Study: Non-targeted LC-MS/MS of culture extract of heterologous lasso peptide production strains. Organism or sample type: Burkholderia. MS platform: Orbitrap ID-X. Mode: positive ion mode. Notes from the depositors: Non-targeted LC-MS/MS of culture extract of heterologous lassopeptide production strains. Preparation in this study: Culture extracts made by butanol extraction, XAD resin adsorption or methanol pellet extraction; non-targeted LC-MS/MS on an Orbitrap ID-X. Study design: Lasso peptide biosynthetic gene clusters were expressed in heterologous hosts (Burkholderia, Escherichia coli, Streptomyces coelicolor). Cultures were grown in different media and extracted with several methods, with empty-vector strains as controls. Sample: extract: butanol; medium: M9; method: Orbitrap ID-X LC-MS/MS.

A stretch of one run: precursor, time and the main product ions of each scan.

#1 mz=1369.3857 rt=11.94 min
149.046 (23), 281.054 (24), 285.013 (57), 299.065 (55), 341.022 (26), 355.073 (100), 356.074 (48), 357.070 (28), 359.032 (64), 429.093 (36)

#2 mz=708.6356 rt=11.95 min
89.061 (99), 133.088 (67), 177.115 (16), 327.208 (69), 439.212 (37), 495.275 (100), 551.340 (60), 607.403 (44), 663.466 (33), 708.643 (13)

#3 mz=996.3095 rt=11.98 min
149.045 (14), 268.979 (13), 281.052 (19), 285.010 (40), 299.062 (42), 341.018 (17), 355.070 (100), 359.028 (48), 371.101 (28), 429.089 (27)

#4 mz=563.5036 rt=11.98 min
81.070 (62), 83.086 (39), 89.060 (27), 95.086 (77), 97.102 (29), 109.102 (29), 133.087 (18), 135.118 (20), 195.124 (38), 563.510 (100)

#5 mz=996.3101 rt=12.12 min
149.045 (12), 268.979 (12), 281.051 (16), 285.010 (38), 299.062 (36), 341.018 (16), 355.070 (100), 359.028 (48), 371.101 (28), 429.089 (29)

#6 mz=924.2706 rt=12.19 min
149.045 (12), 223.064 (13), 281.051 (16), 285.010 (37), 299.062 (35), 341.018 (14), 355.070 (100), 359.028 (46), 371.101 (26), 429.089 (33)

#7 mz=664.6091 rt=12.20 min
89.059 (100), 133.085 (60), 177.112 (15), 239.149 (9), 283.176 (93), 440.207 (12), 495.267 (13), 496.270 (26), 523.473 (13), 552.333 (14)

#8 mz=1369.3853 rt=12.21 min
149.045 (25), 281.051 (25), 285.011 (45), 299.063 (47), 355.071 (100), 356.071 (43), 357.068 (25), 359.030 (46), 371.104 (29), 429.090 (30)

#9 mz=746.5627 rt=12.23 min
87.045 (12), 89.061 (100), 131.072 (4), 133.088 (64), 177.115 (15), 197.084 (3), 221.143 (3), 283.181 (2), 547.343 (22), 605.554 (5)

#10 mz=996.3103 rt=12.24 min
149.045 (13), 268.979 (13), 281.052 (18), 285.010 (40), 299.062 (36), 341.018 (18), 355.070 (100), 359.028 (48), 371.101 (28), 429.089 (27)

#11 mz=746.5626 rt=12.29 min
87.045 (12), 89.061 (100), 131.072 (4), 133.088 (63), 177.115 (15), 197.084 (6), 198.088 (3), 221.143 (3), 547.343 (21), 605.552 (6)

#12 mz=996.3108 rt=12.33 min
149.045 (11), 268.978 (12), 281.051 (17), 285.010 (38), 299.062 (35), 341.018 (17), 355.069 (100), 359.028 (45), 371.101 (28), 429.088 (29)

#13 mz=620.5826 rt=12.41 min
87.044 (3), 89.059 (73), 133.085 (52), 151.096 (5), 177.112 (8), 195.122 (5), 239.149 (100), 620.581 (3)

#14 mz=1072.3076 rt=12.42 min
149.044 (16), 268.978 (14), 281.052 (17), 285.010 (40), 299.062 (45), 341.018 (19), 355.069 (100), 359.028 (49), 371.101 (20), 429.089 (31)

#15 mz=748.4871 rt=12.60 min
89.061 (68), 133.088 (40), 167.983 (100), 185.994 (36), 301.217 (31), 415.230 (31), 427.231 (70), 449.213 (29), 480.255 (19), 492.256 (51)

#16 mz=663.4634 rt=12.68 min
89.059 (2), 327.078 (3), 383.141 (10), 439.203 (26), 495.265 (55), 551.328 (28), 607.391 (17), 663.464 (100)

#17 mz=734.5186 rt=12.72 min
87.045 (18), 89.061 (100), 90.064 (12), 95.087 (10), 109.103 (8), 133.088 (56), 177.115 (13), 415.275 (10), 549.349 (9), 593.551 (47)

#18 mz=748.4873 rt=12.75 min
89.061 (74), 133.088 (48), 167.983 (100), 185.994 (40), 301.217 (34), 415.231 (36), 427.231 (83), 449.214 (30), 480.255 (24), 492.256 (53)

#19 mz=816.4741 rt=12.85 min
89.059 (7), 133.085 (5), 167.979 (15), 185.990 (6), 301.211 (4), 415.223 (5), 427.223 (10), 492.245 (10), 705.447 (4), 748.485 (100)

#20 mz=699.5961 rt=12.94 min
83.087 (8), 85.102 (10), 89.007 (5), 97.103 (10), 105.002 (100), 111.118 (5), 357.288 (3), 429.312 (14), 537.498 (3), 699.604 (4)

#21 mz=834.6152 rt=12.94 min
89.060 (100), 117.091 (4), 131.071 (7), 133.087 (86), 177.113 (24), 221.141 (7), 265.167 (3), 309.191 (5), 371.235 (3), 635.391 (31)

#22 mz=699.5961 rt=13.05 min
83.087 (7), 85.102 (10), 89.007 (5), 97.103 (10), 105.002 (100), 111.118 (6), 357.288 (3), 375.301 (2), 429.312 (14), 699.606 (3)

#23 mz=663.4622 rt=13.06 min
327.078 (5), 383.141 (20), 439.203 (52), 495.265 (100), 551.328 (46), 607.391 (27), 663.464 (84)

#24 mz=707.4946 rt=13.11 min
439.212 (13), 440.215 (17), 495.275 (30), 496.278 (53), 551.339 (14), 552.343 (36), 566.524 (29), 608.406 (33), 664.469 (23), 707.505 (100)

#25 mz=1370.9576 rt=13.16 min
327.077 (3), 383.140 (6), 439.203 (25), 495.265 (93), 551.328 (66), 607.390 (64), 663.452 (100), 708.510 (17)

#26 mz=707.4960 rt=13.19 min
439.212 (15), 440.215 (18), 495.275 (39), 496.278 (62), 551.340 (17), 552.343 (41), 566.524 (27), 608.406 (39), 664.469 (28), 707.504 (100)

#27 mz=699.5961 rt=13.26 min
83.087 (8), 85.102 (9), 89.007 (6), 97.103 (10), 105.002 (100), 111.118 (6), 357.289 (3), 375.301 (2), 429.312 (13), 699.602 (4)

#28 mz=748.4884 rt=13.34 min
89.061 (67), 133.088 (40), 167.983 (100), 185.994 (39), 301.218 (33), 415.231 (34), 427.231 (72), 449.213 (29), 480.255 (23), 492.256 (52)

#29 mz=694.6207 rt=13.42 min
89.059 (100), 133.085 (65), 177.112 (10), 239.149 (4), 283.176 (5), 327.201 (66), 387.192 (6), 537.488 (9), 553.510 (16), 694.620 (8)

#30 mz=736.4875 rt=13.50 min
95.087 (2), 167.982 (3), 176.995 (7), 415.133 (3), 415.163 (4), 415.231 (100), 427.231 (23), 480.255 (2), 563.515 (10), 564.518 (9)

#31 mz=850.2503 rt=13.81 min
281.051 (23), 285.009 (45), 299.062 (44), 355.069 (100), 356.070 (54), 357.068 (73), 359.028 (42), 361.026 (28), 371.101 (26), 431.087 (24)

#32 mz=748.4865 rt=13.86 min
89.061 (77), 124.940 (19), 133.088 (43), 167.983 (100), 185.994 (33), 301.217 (28), 415.231 (29), 427.231 (61), 449.213 (30), 492.256 (49)

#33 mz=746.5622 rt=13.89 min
87.045 (13), 89.061 (100), 131.072 (4), 133.088 (61), 175.099 (3), 177.115 (14), 221.142 (4), 547.343 (22), 605.553 (14)

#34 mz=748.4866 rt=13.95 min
89.062 (59), 133.089 (33), 167.984 (100), 185.995 (38), 301.219 (32), 415.233 (34), 427.234 (74), 449.216 (34), 480.259 (21), 492.258 (55)

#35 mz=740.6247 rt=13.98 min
87.045 (17), 89.061 (100), 95.087 (19), 120.968 (18), 133.088 (66), 164.011 (32), 221.142 (13), 239.153 (21), 265.258 (25), 599.508 (13)
